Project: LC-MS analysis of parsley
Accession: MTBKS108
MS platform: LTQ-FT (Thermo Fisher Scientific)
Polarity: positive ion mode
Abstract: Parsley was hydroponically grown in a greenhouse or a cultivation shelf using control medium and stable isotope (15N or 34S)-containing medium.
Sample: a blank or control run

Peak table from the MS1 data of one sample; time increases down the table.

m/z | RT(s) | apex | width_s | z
242.035 | 306 | 4.6e3 | 33 | -
249.206 | 308 | 9.6e3 | 26 | -
172.170 | 310 | 8.1e3 | 22 | -
581.612 | 310 | 7.9e3 | 7 | -
172.169 | 310 | 7.9e3 | 13 | -
526.221 | 310 | 6.6e3 | 7 | -
480.464 | 310 | 5.2e3 | 7 | -
526.199 | 315 | 6.7e3 | 24 | -
736.678 | 315 | 4.5e3 | 27 | -
581.602 | 317 | 8.0e3 | 26 | -
526.212 | 317 | 7.2e3 | 21 | -
650.021 | 317 | 7.1e3 | 33 | -
613.910 | 317 | 5.8e3 | 33 | -
736.691 | 317 | 5.7e3 | 24 | -
199.987 | 317 | 5.5e3 | 25 | -
1381.255 | 317 | 5.4e3 | 21 | -
227.983 | 317 | 5.3e3 | 25 | -
480.454 | 317 | 5.2e3 | 33 | -
690.650 | 317 | 5.1e3 | 20 | -
480.446 | 317 | 4.8e3 | 28 | -
1105.018 | 317 | 4.7e3 | 20 | -
287.221 | 319 | 5.8e3 | 33 | 1
581.586 | 324 | 7.5e3 | 22 | -
199.988 | 324 | 7.2e3 | 45 | -
650.005 | 324 | 6.4e3 | 13 | -
227.983 | 324 | 5.2e3 | 20 | -
613.895 | 324 | 5.1e3 | 13 | -
581.594 | 326 | 6.9e3 | 27 | -
526.205 | 326 | 5.8e3 | 32 | -
526.189 | 330 | 6.4e3 | 16 | -
283.263 | 330 | 4.1e3 | 22 | -
650.026 | 335 | 5.6e3 | 31 | -
581.619 | 337 | 8.5e3 | 25 | -
526.227 | 337 | 7.7e3 | 22 | -
480.468 | 337 | 6.0e3 | 45 | -
613.930 | 337 | 5.7e3 | 22 | -
552.536 | 337 | 4.7e3 | 22 | -
581.627 | 342 | 7.3e3 | 11 | -
526.235 | 342 | 6.2e3 | 11 | -
227.982 | 342 | 5.6e3 | 25 | -
613.938 | 342 | 4.4e3 | 9 | -
650.044 | 344 | 7.4e3 | 22 | -
736.714 | 344 | 5.5e3 | 13 | -
1381.282 | 344 | 4.8e3 | 47 | -
1105.045 | 344 | 4.1e3 | 20 | -
480.476 | 344 | 4.1e3 | 16 | -
199.988 | 351 | 7.1e3 | 16 | -
581.601 | 355 | 7.0e3 | 18 | -
526.208 | 357 | 7.2e3 | 29 | -
1381.219 | 364 | 4.6e3 | 18 | -
199.988 | 368 | 6.0e3 | 13 | -
581.593 | 373 | 7.7e3 | 31 | -
650.015 | 373 | 6.7e3 | 18 | -
480.449 | 373 | 5.4e3 | 11 | -
613.904 | 373 | 4.9e3 | 20 | -
690.636 | 373 | 4.9e3 | 29 | -
736.684 | 373 | 4.6e3 | 22 | -
552.515 | 373 | 4.1e3 | 20 | -
480.440 | 375 | 5.4e3 | 25 | -
690.618 | 375 | 4.3e3 | 9 | -
266.232 | 377 | 9.2e3 | 85 | -
249.206 | 377 | 8.1e3 | 20 | -
526.204 | 377 | 7.1e3 | 52 | -
227.983 | 380 | 5.2e3 | 36 | -
736.668 | 380 | 5.0e3 | 52 | -
287.221 | 382 | 6.5e3 | 34 | -
581.603 | 382 | 4.7e3 | 22 | -
198.185 | 384 | 4.2e3 | 45 | -
199.988 | 386 | 6.6e3 | 72 | -
526.193 | 389 | 6.8e3 | 11 | -
613.893 | 389 | 5.2e3 | 29 | -
1381.208 | 398 | 4.6e3 | 29 | -
581.586 | 402 | 7.8e3 | 54 | -
526.199 | 402 | 7.4e3 | 18 | -
304.248 | 404 | 6.0e3 | 94 | -
552.508 | 404 | 4.5e3 | 20 | -
613.879 | 407 | 4.7e3 | 9 | -
199.987 | 407 | 4.5e3 | 45 | -
1381.183 | 411 | 4.3e3 | 22 | -
526.178 | 415 | 6.5e3 | 20 | -
613.866 | 415 | 4.3e3 | 27 | -
480.421 | 415 | 4.2e3 | 20 | -
480.443 | 420 | 5.4e3 | 20 | -
249.206 | 422 | 9.0e3 | 27 | -
287.221 | 422 | 7.3e3 | 58 | -
736.644 | 422 | 4.8e3 | 25 | -
1381.156 | 422 | 4.6e3 | 16 | -
266.232 | 424 | 8.8e3 | 119 | -
650.004 | 427 | 7.0e3 | 52 | -
581.576 | 429 | 7.2e3 | 16 | -
480.435 | 429 | 5.0e3 | 20 | -
581.594 | 429 | 4.9e3 | 20 | -
520.716 | 429 | 4.6e3 | 132 | -
650.015 | 429 | 4.3e3 | 13 | -
674.484 | 429 | 4.2e3 | 140 | -
563.835 | 431 | 6.9e3 | 132 | -
613.887 | 431 | 5.0e3 | 16 | -
552.500 | 431 | 4.2e3 | 18 | -
227.983 | 433 | 4.3e3 | 16 | -
649.979 | 436 | 6.0e3 | 49 | -
649.990 | 438 | 7.1e3 | 27 | -
392.287 | 438 | 6.9e3 | 101 | -
526.170 | 438 | 5.1e3 | 29 | -
649.969 | 438 | 5.1e3 | 45 | -
690.602 | 438 | 4.5e3 | 36 | -
249.206 | 442 | 7.2e3 | 11 | 1
526.160 | 442 | 4.4e3 | 18 | -
581.542 | 442 | 4.2e3 | 25 | -
227.982 | 445 | 4.5e3 | 20 | -
736.653 | 445 | 4.4e3 | 9 | -
581.564 | 447 | 7.4e3 | 27 | -
1381.163 | 447 | 4.9e3 | 27 | -
480.425 | 447 | 4.8e3 | 27 | -
304.248 | 449 | 4.8e3 | 20 | -
526.177 | 451 | 6.1e3 | 25 | -
613.872 | 451 | 5.2e3 | 25 | -
736.642 | 451 | 4.7e3 | 29 | -
287.221 | 454 | 5.2e3 | 11 | -
227.983 | 456 | 4.5e3 | 16 | -
552.502 | 458 | 4.4e3 | 45 | -
649.997 | 460 | 7.6e3 | 45 | -
736.661 | 460 | 5.0e3 | 29 | -
287.221 | 465 | 6.6e3 | 22 | -
613.912 | 465 | 5.3e3 | 20 | -
690.640 | 465 | 4.8e3 | 18 | -
581.581 | 467 | 8.5e3 | 25 | -
526.193 | 467 | 7.7e3 | 20 | -
613.890 | 467 | 5.8e3 | 29 | -
480.436 | 467 | 5.2e3 | 18 | -
690.627 | 469 | 4.5e3 | 34 | -
172.169 | 469 | 4.4e3 | 65 | -
249.206 | 476 | 8.8e3 | 36 | 1
581.572 | 478 | 6.4e3 | 20 | -
613.883 | 481 | 4.2e3 | 25 | -
650.007 | 485 | 6.0e3 | 31 | -
613.897 | 485 | 4.9e3 | 47 | -
736.670 | 485 | 4.3e3 | 29 | -
227.983 | 487 | 4.4e3 | 63 | -
581.580 | 489 | 5.9e3 | 9 | -
249.206 | 494 | 8.1e3 | 16 | -
480.450 | 496 | 4.3e3 | 20 | -
249.206 | 501 | 8.0e3 | 9 | -
287.221 | 503 | 6.9e3 | 80 | -
526.218 | 503 | 6.7e3 | 25 | -
650.023 | 505 | 6.9e3 | 31 | -
650.002 | 507 | 6.0e3 | 9 | -
649.978 | 510 | 4.9e3 | 9 | -
613.866 | 510 | 4.2e3 | 16 | -
266.232 | 512 | 7.4e3 | 25 | -
526.208 | 512 | 6.8e3 | 27 | -
172.169 | 512 | 4.4e3 | 58 | -
1381.213 | 514 | 5.2e3 | 18 | -
552.509 | 514 | 4.9e3 | 40 | -
581.586 | 516 | 8.1e3 | 22 | -
526.198 | 516 | 7.1e3 | 25 | -
526.190 | 519 | 5.3e3 | 25 | -
736.655 | 519 | 4.1e3 | 22 | -
526.216 | 521 | 6.5e3 | 13 | -
613.916 | 521 | 4.9e3 | 18 | -
736.695 | 521 | 4.5e3 | 13 | -
199.988 | 525 | 4.1e3 | 67 | -
1381.238 | 527 | 4.9e3 | 22 | -
480.447 | 527 | 4.4e3 | 25 | -
581.576 | 534 | 7.0e3 | 9 | -
526.189 | 534 | 6.6e3 | 11 | -
649.994 | 534 | 6.5e3 | 9 | -
480.434 | 534 | 4.8e3 | 22 | -
552.498 | 534 | 4.4e3 | 7 | -
392.287 | 536 | 6.7e3 | 101 | -
249.206 | 539 | 8.6e3 | 40 | 1
304.248 | 539 | 6.2e3 | 109 | -
1381.198 | 539 | 4.7e3 | 16 | -
581.585 | 541 | 7.0e3 | 16 | -
613.894 | 541 | 4.8e3 | 16 | -
690.629 | 541 | 4.5e3 | 20 | -
227.983 | 543 | 4.4e3 | 42 | -
526.204 | 552 | 8.3e3 | 20 | -
650.014 | 552 | 7.4e3 | 22 | -
613.902 | 552 | 6.0e3 | 18 | -
480.450 | 552 | 5.5e3 | 38 | -
736.673 | 552 | 5.3e3 | 24 | -
392.287 | 552 | 5.0e3 | 18 | -
172.169 | 552 | 4.6e3 | 22 | -
1104.993 | 552 | 4.3e3 | 38 | -
581.605 | 556 | 6.2e3 | 11 | -
650.029 | 556 | 5.6e3 | 11 | -
526.216 | 556 | 5.5e3 | 13 | -
736.692 | 556 | 4.7e3 | 18 | -
480.459 | 556 | 4.3e3 | 9 | -
526.173 | 559 | 4.9e3 | 18 | -
1381.176 | 561 | 6.6e3 | 20 | -
480.426 | 561 | 6.3e3 | 20 | -
517.718 | 561 | 6.1e3 | 444 | -
736.647 | 561 | 6.0e3 | 18 | -
613.877 | 563 | 6.9e3 | 13 | -
526.168 | 563 | 6.1e3 | 9 | -
649.972 | 563 | 5.2e3 | 9 | -
849.971 | 563 | 4.7e3 | 13 | -
441.995 | 563 | 4.5e3 | 18 | -
736.635 | 563 | 4.3e3 | 13 | -
